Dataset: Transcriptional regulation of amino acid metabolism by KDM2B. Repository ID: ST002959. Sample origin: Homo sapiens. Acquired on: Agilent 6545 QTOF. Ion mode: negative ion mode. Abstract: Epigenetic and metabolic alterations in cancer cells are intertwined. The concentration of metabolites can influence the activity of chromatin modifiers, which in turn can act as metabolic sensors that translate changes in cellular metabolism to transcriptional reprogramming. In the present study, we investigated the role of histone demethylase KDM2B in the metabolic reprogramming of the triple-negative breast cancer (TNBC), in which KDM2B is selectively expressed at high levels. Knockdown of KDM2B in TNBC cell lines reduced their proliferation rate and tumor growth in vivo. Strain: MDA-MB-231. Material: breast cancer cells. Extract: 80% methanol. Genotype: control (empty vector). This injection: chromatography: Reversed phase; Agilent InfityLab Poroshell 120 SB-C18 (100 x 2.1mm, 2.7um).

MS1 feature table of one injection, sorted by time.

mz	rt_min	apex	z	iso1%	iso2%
792.4271	10.46	5.3e4	2	68	-
201.1125	10.48	1.1e5	-	-	-
103.9187	10.48	9.4e4	-	-	-
92.9942	10.50	8.1e4	-	-	-
231.9309	10.52	2.0e5	-	-	-
375.1665	10.53	2.7e5	1	19	-
526.1331	10.53	1.4e5	1	29	-
177.0182	10.53	1.3e5	-	-	-
259.0012	10.54	3.2e5	-	-	-
321.0180	10.54	1.3e5	-	-	-
159.0074	10.55	1.9e5	-	-	-
377.0444	10.60	4.8e4	-	-	-
258.1711	10.62	1.1e5	-	-	-
315.0276	10.62	9.0e4	-	-	-
158.9774	10.63	2.1e5	-	-	-
301.0114	10.63	1.1e5	-	-	-
677.3457	10.63	6.0e4	2	63	-
257.1394	10.64	1.5e5	-	-	-
511.1316	10.65	1.4e5	1	25	-
363.0285	10.65	7.3e4	-	-	-
229.1437	10.68	1.5e5	-	-	-
680.3155	10.68	1.3e5	2	80	-
287.0320	10.68	1.1e5	-	-	-
367.0036	10.70	1.2e5	-	-	-
245.0015	10.71	1.4e5	-	-	-
164.9263	10.72	1.5e5	-	-	-
177.0182	10.72	1.3e5	-	-	-
526.1332	10.72	9.3e4	1	20	-
475.1816	10.73	1.6e5	1	29	-
365.0242	10.74	1.2e5	-	-	-
199.0968	10.74	8.8e4	-	-	-
252.9897	10.74	6.6e4	-	-	-
142.9895	10.74	5.3e4	-	-	-
477.0384	10.74	5.0e4	-	-	-
242.9434	10.78	5.9e4	-	-	-
265.9949	10.78	5.4e4	-	-	-
735.8667	10.79	1.6e5	2	70	-
231.0498	10.79	1.5e5	-	-	-
300.9912	10.79	1.1e5	-	-	-
360.2388	10.79	9.0e4	1	22	-
209.0033	10.81	1.6e5	-	-	-
760.9217	10.81	4.8e4	2	84	-
365.1170	10.82	3.0e5	1	19	-
255.0694	10.82	2.1e5	1	13	-
269.0214	10.82	8.7e4	-	-	-
267.0064	10.82	6.1e4	-	-	-
723.4306	10.85	8.6e4	1	42	-
862.4733	10.85	5.4e4	2	85	-
339.0084	10.88	2.2e5	-	-	-
222.9991	10.88	1.7e5	-	-	-
164.9263	10.88	1.5e5	-	-	-
229.0533	10.88	1.3e5	-	-	-
941.4429	10.88	1.1e5	1	43	17
821.4213	10.89	1.0e5	1	61	-
253.0099	10.90	7.2e4	-	-	-
259.1548	10.90	5.7e4	-	-	-
419.0160	10.90	5.0e4	-	-	-
333.0915	10.91	3.0e5	1	18	-
246.9808	10.91	2.9e5	-	-	-
238.9947	10.91	2.7e5	-	-	-
526.1647	10.91	1.4e5	1	38	-
353.0236	10.91	1.3e5	1	13	-
544.0068	10.91	1.0e5	1	28	38
192.0479	10.91	9.4e4	-	-	-
909.2304	10.91	9.3e4	1	59	20
224.9944	10.91	8.6e4	-	-	-
538.0627	10.91	8.2e4	-	-	-
512.0258	10.91	6.8e4	-	-	-
522.1003	10.91	5.9e4	-	-	-
459.0463	10.91	5.5e4	-	-	-
377.0241	10.91	5.0e4	-	-	-
237.0359	10.91	4.9e4	-	-	-
437.0070	10.91	4.8e4	-	-	-
476.0922	10.92	4.5e5	1	31	8
323.0134	10.92	4.2e5	1	10	31
490.0890	10.92	2.3e5	1	28	42
310.9969	10.92	2.3e5	-	-	-
399.0099	10.92	1.5e5	-	-	-
376.1334	10.92	1.2e5	-	-	-
254.0302	10.92	1.1e5	-	-	-
300.9914	10.92	1.1e5	-	-	-
313.0116	10.92	7.7e4	-	-	-
231.0498	10.93	1.7e5	-	-	-
343.0032	10.93	1.2e5	-	-	-
292.9868	10.93	1.1e5	-	-	-
423.1235	10.93	9.9e4	1	20	-
317.0067	10.93	7.3e4	-	-	-
507.0241	10.93	7.1e4	-	-	-
242.9852	10.95	8.0e4	-	-	-
230.9853	10.96	1.8e5	-	-	-
365.0243	10.96	1.5e5	1	14	-
236.0409	10.96	6.0e4	-	-	-
288.9915	10.97	1.0e5	-	-	-
345.0182	10.97	6.2e4	-	-	-
255.0259	10.99	1.4e5	-	-	-
768.8533	10.99	1.1e5	2	86	-
266.9903	10.99	7.1e4	-	-	-
124.8933	11.03	5.4e4	-	-	-
259.1187	11.03	4.7e4	-	-	-
164.8349	11.04	1.5e5	-	-	-
228.9893	11.04	9.1e4	-	-	-
130.9913	11.07	1.3e5	-	-	-
158.9774	11.07	2.2e5	-	-	-
287.1398	11.07	7.0e4	1	25	-
357.1011	11.07	4.8e4	-	-	-
273.0165	11.09	3.0e5	-	-	-
245.1394	11.09	2.3e5	1	16	-
250.9945	11.09	1.1e5	-	-	-
384.9948	11.09	8.9e4	-	-	-
363.0286	11.09	6.6e4	1	22	-
200.9973	11.09	4.9e4	-	-	-
237.0368	11.09	4.8e4	-	-	-
315.0076	11.10	8.2e4	-	-	-
395.0349	11.11	7.4e4	-	-	-
144.9907	11.12	1.6e5	-	-	-
176.9971	11.12	1.5e5	-	-	-
243.1601	11.12	6.4e4	-	-	-
459.0469	11.12	5.8e4	-	-	-
259.1547	11.13	6.3e4	-	-	-
227.1282	11.14	7.6e4	-	-	-
303.0072	11.15	1.4e5	-	-	-
197.0024	11.15	5.6e4	-	-	-
267.0062	11.16	6.6e4	-	-	-
461.1929	11.16	5.9e4	1	26	-
379.0403	11.17	9.1e4	-	-	-
271.1553	11.17	5.6e4	-	-	-
294.9819	11.18	3.2e5	1	8	-
273.1343	11.18	1.2e5	-	-	-
164.8349	11.20	1.6e5	-	-	-
1154.5477	11.20	6.3e4	1	52	-
185.0811	11.20	6.1e4	-	-	-
374.9901	11.20	5.9e4	-	-	-
345.1551	11.20	4.8e4	-	-	-
173.0447	11.21	9.0e4	-	-	-
1154.8822	11.21	5.1e4	-	-	-
186.9979	11.22	5.9e4	-	-	-
258.1711	11.24	1.4e5	-	-	-
363.0286	11.24	7.4e4	-	-	-
365.0243	11.26	1.3e5	-	-	-
267.0779	11.27	3.4e5	1	16	-
236.0961	11.27	2.1e5	-	-	-
120.0441	11.27	1.2e5	-	-	-
313.0829	11.27	9.6e4	1	18	-
697.8707	11.30	1.1e5	2	63	-
351.0081	11.31	2.3e5	-	-	-
713.3996	11.31	1.6e5	1	37	33
242.9851	11.31	7.0e4	-	-	-
257.0018	11.31	5.1e4	-	-	-
395.0144	11.32	8.2e4	-	-	-
344.9797	11.32	6.3e4	-	-	-
435.0273	11.32	5.4e4	-	-	-
300.9913	11.33	1.4e5	-	-	-
103.9187	11.34	9.4e4	-	-	-
459.0468	11.34	6.1e4	-	-	-
257.1394	11.35	3.2e5	1	14	-
377.0241	11.35	5.7e4	-	-	-
179.0705	11.36	7.0e4	-	-	-
166.9231	11.36	6.2e4	-	-	-
365.1170	11.38	3.7e5	1	16	-
311.0130	11.38	9.6e4	-	-	-
347.0339	11.38	8.3e4	-	-	-
187.0966	11.38	6.7e4	-	-	-
259.1188	11.38	5.4e4	-	-	-
389.1824	11.39	9.1e4	1	18	-
229.0087	11.40	8.6e4	-	-	-
395.0351	11.40	6.6e4	-	-	-
319.0026	11.42	1.5e5	-	-	-
267.0061	11.42	8.2e4	-	-	-
185.1175	11.42	5.5e4	-	-	-
479.0169	11.42	4.9e4	-	-	-
293.0040	11.43	7.5e4	-	-	-
164.9263	11.44	1.6e5	-	-	-
333.0182	11.44	1.5e5	-	-	-
324.9926	11.44	1.3e5	-	-	-
376.9861	11.44	9.0e4	-	-	-
253.0100	11.44	6.7e4	-	-	-
221.1286	11.45	2.1e5	1	14	-
244.9848	11.45	8.2e4	-	-	-
215.1281	11.45	6.3e4	-	-	-
178.1226	11.45	5.7e4	-	-	-
267.1348	11.46	7.5e4	1	23	-
223.0973	11.47	1.7e5	1	15	-
315.1813	11.47	4.8e4	-	-	-
273.1343	11.51	7.5e4	-	-	-
94.9935	11.52	1.6e5	-	-	-
300.0623	11.53	2.2e5	-	-	-
281.0027	11.53	1.4e5	-	-	-
346.0676	11.53	1.2e5	-	-	-
336.0391	11.53	9.3e4	-	-	-
377.0240	11.53	6.6e4	-	-	-
271.1552	11.53	5.1e4	-	-	-
221.9465	11.54	4.5e5	-	-	-
343.0034	11.54	1.5e5	-	-	-
381.1668	11.54	8.9e4	1	23	-
222.9992	11.55	1.4e5	-	-	-
411.0459	11.55	7.8e4	-	-	-
497.0079	11.55	5.2e4	-	-	-
441.0204	11.55	5.1e4	-	-	-
319.0024	11.56	1.4e5	-	-	-
381.0186	11.56	1.1e5	-	-	-
